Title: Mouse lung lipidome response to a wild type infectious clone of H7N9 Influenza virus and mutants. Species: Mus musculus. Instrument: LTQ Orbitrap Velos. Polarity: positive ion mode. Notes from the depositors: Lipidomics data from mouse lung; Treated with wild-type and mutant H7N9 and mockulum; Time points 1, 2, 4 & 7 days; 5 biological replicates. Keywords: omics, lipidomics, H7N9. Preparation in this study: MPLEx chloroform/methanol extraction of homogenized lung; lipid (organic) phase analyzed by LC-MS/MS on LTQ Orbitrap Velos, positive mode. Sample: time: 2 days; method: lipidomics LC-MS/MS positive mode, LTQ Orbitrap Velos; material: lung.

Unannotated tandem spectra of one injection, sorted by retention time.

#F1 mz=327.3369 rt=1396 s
Large (above 33% of base peak) at m/z 98.9841.
Medium (8-33%) at m/z 233.0358; 153.0698.
Small (below 8%) at m/z 251.0464; 174.9916.

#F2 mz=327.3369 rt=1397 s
Large (above 33% of base peak) at m/z 251.0059.
Medium (8-33%) at m/z 309.2074.
Small (below 8%) at m/z 310.1606; 291.3044; 285.1288; 282.1235; 267.2559; 253.2234; 175.0202.

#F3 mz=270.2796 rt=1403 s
Large (above 33% of base peak) at m/z 253.0709; 252.1245.
Medium (8-33%) at m/z 235.2243; 234.1589; 158.1527.
Small (below 8%) at m/z 261.2710; 255.2867; 242.2981; 240.2293; 225.1530; 224.2614; 197.0715; 196.1429.

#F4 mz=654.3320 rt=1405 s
Large (above 33% of base peak) at m/z 637.3572.
Medium (8-33%) at m/z 636.4114; 609.6393; 591.4088.
Small (below 8%) at m/z 619.3659; 598.3721; 596.5657; 594.3082; 573.3765; 513.4285; 469.4333.

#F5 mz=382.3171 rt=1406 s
Large (above 33% of base peak) at m/z 364.2804; 337.2103; 175.0009.
Medium (8-33%) at m/z 365.2525.
Small (below 8%) at m/z 346.2793; 322.1560; 319.3016; 294.6899.

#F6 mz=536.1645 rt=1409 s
Large (above 33% of base peak) at m/z 415.0364; 299.0617; 281.0511; 149.0448.
Medium (8-33%) at m/z 359.0283; 344.9762; 341.0176; 223.0634; 221.0840; 167.0554.
Small (below 8%) at m/z 395.3156; 326.9652; 239.0945; 184.0731.

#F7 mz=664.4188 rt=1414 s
Large (above 33% of base peak) at m/z 184.0010.
Medium (8-33%) at m/z 647.5532; 646.5214; 523.3799.
Small (below 8%) at m/z 629.6732; 608.4502.

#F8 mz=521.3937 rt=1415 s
Large (above 33% of base peak) at m/z 505.1622; 504.5084; 503.4283; 283.0934.
Medium (8-33%) at m/z 476.4590; 461.4459; 282.0411; 281.0363; 184.0246.
Small (below 8%) at m/z 502.5046; 479.8502; 463.4228; 460.3080; 459.2562; 445.3504.

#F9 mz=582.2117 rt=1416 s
Large (above 33% of base peak) at m/z 355.0696; 223.0635.
Medium (8-33%) at m/z 371.1026; 299.0607; 285.0090.
Small (below 8%) at m/z 281.0518; 225.0435.

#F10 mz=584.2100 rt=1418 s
Large (above 33% of base peak) at m/z 357.0678; 356.0703; 355.0697.
Medium (8-33%) at m/z 373.1014; 287.0051; 225.0603; 224.0636; 223.0623.
Small (below 8%) at m/z 323.0098; 311.7052; 285.0109; 232.2539; 110.1507; 99.0963.

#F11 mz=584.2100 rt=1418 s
Large (above 33% of base peak) at m/z 373.0976; 371.1552.
Medium (8-33%) at m/z 521.1615; 372.1521.
Small (below 8%) at m/z 373.6982; 357.1053.

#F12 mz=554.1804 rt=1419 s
Large (above 33% of base peak) at m/z 537.4706; 536.4946; 509.4106; 371.0945.
Medium (8-33%) at m/z 538.1464; 535.4293; 519.2790; 508.3742; 491.4827; 473.5280; 449.2820.
Small (below 8%) at m/z 518.4747; 496.3872; 493.2490; 490.5620; 478.9804; 431.2772; 372.0783; 327.2581.

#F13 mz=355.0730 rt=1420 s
Large (above 33% of base peak) at m/z 266.9715.
Medium (8-33%) at m/z 175.0668; 103.0615.
Small (below 8%) at m/z 339.0471; 337.2327; 284.9659.

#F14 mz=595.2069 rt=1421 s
Large (above 33% of base peak) at m/z 578.8999; 577.4208; 576.6949; 537.3597; 454.4127; 372.9962.
Medium (8-33%) at m/z 586.0267; 579.7597; 551.4558; 550.5210; 549.9103; 549.2808; 535.2676; 532.4979; 531.1229; 519.3734; 502.8977; 488.1160; 477.2822; 465.4062; 447.0930; 393.4050; 355.3723; 342.2224; 341.0205; 339.1137; 298.8863; 184.1446.

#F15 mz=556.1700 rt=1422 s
Large (above 33% of base peak) at m/z 539.4658; 538.6226; 373.1691; 371.1488.
Medium (8-33%) at m/z 548.1673; 537.7878; 524.0828; 496.2651; 433.2844; 427.2502; 372.1269; 337.3469; 292.1885; 210.0831.
Small (below 8%) at m/z 521.2991; 520.6945; 510.4819; 493.4742; 483.3057; 479.9667; 421.4321; 395.2637; 381.4111; 352.0871; 339.2932; 331.1188; 235.1958; 125.1478.

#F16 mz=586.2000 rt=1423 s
Large (above 33% of base peak) at m/z 375.1068; 374.0993; 373.0968.
Medium (8-33%) at m/z 523.2371; 372.1238; 371.1387.
Small (below 8%) at m/z 522.3189; 357.1476; 225.0739; 223.0643.

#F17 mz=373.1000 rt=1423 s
Large (above 33% of base peak) at m/z 357.0674; 287.0064.
Medium (8-33%) at m/z 286.0097; 285.0092; 268.9957.
Small (below 8%) at m/z 341.0355; 301.0577; 283.2641; 283.0485.

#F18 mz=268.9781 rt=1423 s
Large (above 33% of base peak) at m/z 268.9801.
Small (below 8%) at m/z 252.9651; 251.1999; 233.2293; 221.2421; 155.8056; 109.1012.

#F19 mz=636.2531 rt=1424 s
Large (above 33% of base peak) at m/z 618.4935; 591.4664; 371.0214; 184.0700.
Medium (8-33%) at m/z 619.6088; 617.5621; 600.3695; 592.3536; 579.2785; 578.5475; 576.0201; 573.5397; 561.3547; 524.4241; 519.2489; 495.3552; 392.3920; 353.2275; 309.2945.
Small (below 8%) at m/z 577.5874; 576.8227; 537.0920; 506.3987; 452.2014; 451.4878; 371.9827; 355.1741; 354.2821.

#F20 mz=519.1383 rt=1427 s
Large (above 33% of base peak) at m/z 344.9754; 299.0612; 281.0506; 149.0446.
Medium (8-33%) at m/z 459.2418; 415.0380; 359.0291; 341.0158; 221.0842; 167.0551; 104.1068.
Small (below 8%) at m/z 460.2466; 456.2253; 444.1913; 326.9644; 266.9890; 239.0929; 225.0441; 223.0627; 195.2289; 171.1017; 147.0654; 146.9835.

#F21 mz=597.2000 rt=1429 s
Large (above 33% of base peak) at m/z 579.2435; 456.4487; 367.3680.
Medium (8-33%) at m/z 581.1735; 580.3964; 552.5950; 541.3177; 539.3931; 537.3089; 536.5249; 534.4741; 533.1249; 516.4319; 509.2001; 467.3173; 421.3701; 375.1120; 372.2590; 370.9931; 341.1899; 339.2747; 255.3003; 219.0916.
Small (below 8%) at m/z 561.3278; 549.3805; 538.3395; 521.5585; 492.7779.

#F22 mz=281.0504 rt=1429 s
Large (above 33% of base peak) at m/z 281.0514.
Medium (8-33%) at m/z 265.0198.
Small (below 8%) at m/z 266.9993; 221.1398.

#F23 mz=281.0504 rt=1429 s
Large (above 33% of base peak) at m/z 263.2686.
Medium (8-33%) at m/z 264.1764; 245.2563.
Small (below 8%) at m/z 262.2262; 249.2099; 239.2060; 237.0471; 235.2477; 225.2239; 221.1215; 207.2077; 189.1067; 155.1245; 117.1021.

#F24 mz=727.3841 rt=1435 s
Large (above 33% of base peak) at m/z 709.6724; 669.4856; 629.6382.
Medium (8-33%) at m/z 668.7137; 667.4829; 664.4761; 607.9543; 507.2660; 471.4595; 406.2867; 362.2441; 219.1364.
Small (below 8%) at m/z 710.6670; 708.8605; 695.4330; 681.4542; 651.5714; 646.7229; 639.4581; 628.8202; 618.3693; 591.5916; 525.3065; 497.3395; 470.2503; 326.8833; 261.1542; 184.0506.

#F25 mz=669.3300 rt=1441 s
Large (above 33% of base peak) at m/z 669.3300; 613.2684; 557.2057; 369.1827.
Medium (8-33%) at m/z 313.1198; 283.1093; 181.0258.
Small (below 8%) at m/z 245.0935.

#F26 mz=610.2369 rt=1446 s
Large (above 33% of base peak) at m/z 355.0697.
Medium (8-33%) at m/z 415.0366; 400.9849; 299.0614; 285.0096; 281.0509; 239.0949; 221.0842; 149.0448.
Small (below 8%) at m/z 469.3481; 418.9954; 344.9756; 266.9987; 184.0732.

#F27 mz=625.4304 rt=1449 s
Large (above 33% of base peak) at m/z 608.2400; 607.2911; 484.3609; 219.0983.
Medium (8-33%) at m/z 589.3704; 580.5837; 567.5250; 566.5120; 565.3331; 562.4943; 509.2903; 483.4583; 440.3730; 437.2700; 368.9568; 339.3517.
Small (below 8%) at m/z 593.2876; 564.4170; 561.5070; 527.4590; 511.3223; 495.2406; 441.2876; 431.3738; 407.7440; 393.3157; 392.3552; 194.9313.

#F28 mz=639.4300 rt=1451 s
Large (above 33% of base peak) at m/z 583.2471; 100.1121.
Medium (8-33%) at m/z 582.2408; 527.1859; 526.1818; 394.0909; 301.2113; 184.0730; 101.1153.
Small (below 8%) at m/z 395.0910; 338.0252; 337.0220.

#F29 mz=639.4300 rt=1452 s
Large (above 33% of base peak) at m/z 583.3083.
Medium (8-33%) at m/z 622.6302; 621.5717; 594.4943; 584.2739; 582.2941; 576.5100.
Small (below 8%) at m/z 593.5258; 581.4644; 579.4531; 454.4722; 383.1656; 373.1852.

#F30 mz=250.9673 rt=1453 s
Large (above 33% of base peak) at m/z 233.1655; 175.0347.
Medium (8-33%) at m/z 232.2372; 223.1654; 215.1943; 209.1556; 205.1410; 191.2140; 137.1106; 123.0574; 117.1149.
Small (below 8%) at m/z 234.1694; 210.1036; 207.1607; 193.1469; 153.0931; 135.1245.

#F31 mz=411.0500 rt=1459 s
Large (above 33% of base peak) at m/z 217.0178.
Small (below 8%) at m/z 327.0784.

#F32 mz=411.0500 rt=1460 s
Large (above 33% of base peak) at m/z 217.0492.
Small (below 8%) at m/z 393.3534.

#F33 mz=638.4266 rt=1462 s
Large (above 33% of base peak) at m/z 582.2442.
Medium (8-33%) at m/z 581.2403; 526.1817; 525.1781; 393.0858; 184.0735; 100.1121.
Small (below 8%) at m/z 394.0912; 337.0248.

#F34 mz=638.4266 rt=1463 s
Large (above 33% of base peak) at m/z 582.2357.
Medium (8-33%) at m/z 593.3564; 581.2192.
Small (below 8%) at m/z 620.4204; 583.2472; 575.4178.

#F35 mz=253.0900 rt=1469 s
Large (above 33% of base peak) at m/z 235.1718; 210.9984.
Medium (8-33%) at m/z 236.1016; 217.2495; 207.2568; 195.0917; 193.1144; 59.0908.
Small (below 8%) at m/z 197.0521; 195.7646; 181.1933; 169.0766; 151.1705; 141.0500.

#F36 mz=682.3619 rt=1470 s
Large (above 33% of base peak) at m/z 637.2982; 581.2393.
Medium (8-33%) at m/z 525.1761.
Small (below 8%) at m/z 353.1875; 184.0732.

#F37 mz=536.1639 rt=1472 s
Large (above 33% of base peak) at m/z 415.0364; 299.0616; 281.0509; 149.0447.
Medium (8-33%) at m/z 359.0282; 344.9760; 341.0178; 223.0632; 221.0840; 167.0553.
Small (below 8%) at m/z 326.9656; 239.0947; 225.0427; 147.0654.

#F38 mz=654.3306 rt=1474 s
Large (above 33% of base peak) at m/z 637.3135.
Medium (8-33%) at m/z 636.5058; 609.4517; 591.4963; 573.5939; 469.4104.
Small (below 8%) at m/z 619.5159; 611.4138; 596.3354; 594.4444; 390.3117.

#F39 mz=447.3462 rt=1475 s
Large (above 33% of base peak) at m/z 431.0088; 289.0597; 141.0618.
Medium (8-33%) at m/z 429.3780; 402.2437; 384.2579; 307.1451; 148.9536; 99.1203.
Small (below 8%) at m/z 389.2632; 343.0471.

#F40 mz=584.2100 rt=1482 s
Large (above 33% of base peak) at m/z 373.0479; 371.0581.
Medium (8-33%) at m/z 539.2482; 521.2748; 372.0418.
Small (below 8%) at m/z 567.4647; 566.3632; 449.0496; 447.2032; 311.2514.

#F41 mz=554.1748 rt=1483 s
Large (above 33% of base peak) at m/z 537.5396; 536.4761; 535.7802; 509.4169; 491.4259.
Medium (8-33%) at m/z 518.4084; 511.0335; 510.3795; 508.4940; 496.2794; 494.4505; 477.4715; 473.5583.
Small (below 8%) at m/z 519.4357; 495.2778; 478.2883; 474.8618; 466.3484; 455.4407; 449.1729; 445.3601; 431.6623; 431.0222; 413.3789; 327.2364; 298.1167; 295.2894; 184.0275.

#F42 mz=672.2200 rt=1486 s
Large (above 33% of base peak) at m/z 609.2345; 595.0175; 577.0637; 355.0323; 297.0286; 281.0155; 237.0766.
Medium (8-33%) at m/z 655.5121; 654.5997; 637.3557; 612.5402; 531.5092; 373.0712; 371.0870; 299.0094.
Small (below 8%) at m/z 653.7285; 636.5209; 626.6772; 614.4601; 608.4813; 593.1679; 574.5435; 573.6127; 367.2514.

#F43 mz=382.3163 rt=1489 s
Large (above 33% of base peak) at m/z 103.0754.
Medium (8-33%) at m/z 322.2138.
Small (below 8%) at m/z 373.6616; 364.2131; 119.0703; 106.8449.

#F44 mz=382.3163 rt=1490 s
Large (above 33% of base peak) at m/z 364.3048; 341.2331; 337.3257; 175.0675; 103.0398.
Medium (8-33%) at m/z 365.3672; 322.2578.
Small (below 8%) at m/z 347.3329; 338.3415; 336.6921; 325.3541; 324.3798; 323.3506.

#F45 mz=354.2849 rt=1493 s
Large (above 33% of base peak) at m/z 337.2244; 175.0811; 103.0334.
Medium (8-33%) at m/z 336.3048; 267.0014.
Small (below 8%) at m/z 309.1817.

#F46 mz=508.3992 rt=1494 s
Large (above 33% of base peak) at m/z 463.2125; 445.2473; 307.1234.
Medium (8-33%) at m/z 490.2944.
Small (below 8%) at m/z 491.4167; 367.3508; 289.0750.

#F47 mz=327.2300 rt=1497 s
Large (above 33% of base peak) at m/z 250.9528.
Medium (8-33%) at m/z 309.2154; 174.9136.
Small (below 8%) at m/z 310.2313; 291.2117; 285.1489; 267.1765; 253.1786; 251.8337.

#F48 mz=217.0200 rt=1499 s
Large (above 33% of base peak) at m/z 199.1174; 173.1432; 157.1187; 155.0559.
Medium (8-33%) at m/z 200.0402; 198.1092; 161.0374; 129.0398.
Small (below 8%) at m/z 185.1022; 157.9835; 115.0849; 111.1230; 63.0193.

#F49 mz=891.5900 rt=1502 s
Large (above 33% of base peak) at m/z 874.4680; 873.5758; 706.5789.
Medium (8-33%) at m/z 862.0072; 859.4276; 855.4596; 833.5272; 831.6204; 815.3571; 809.6194; 806.5039; 805.6602; 804.5724; 803.6522; 787.6310; 786.5817; 731.6271; 631.5366; 609.4261; 608.3713; 607.3822.
Small (below 8%) at m/z 857.7450; 790.2919; 775.2954; 768.6504; 718.3027; 576.7429; 184.0659.

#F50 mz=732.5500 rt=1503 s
Large (above 33% of base peak) at m/z 183.9842.
Medium (8-33%) at m/z 715.4615; 714.4604; 687.2782.
Small (below 8%) at m/z 669.4790; 547.4501.

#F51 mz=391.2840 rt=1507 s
Large (above 33% of base peak) at m/z 279.1307; 148.9875; 113.0849.
Medium (8-33%) at m/z 261.1315; 166.9751.
Small (below 8%) at m/z 373.4318; 346.2496.
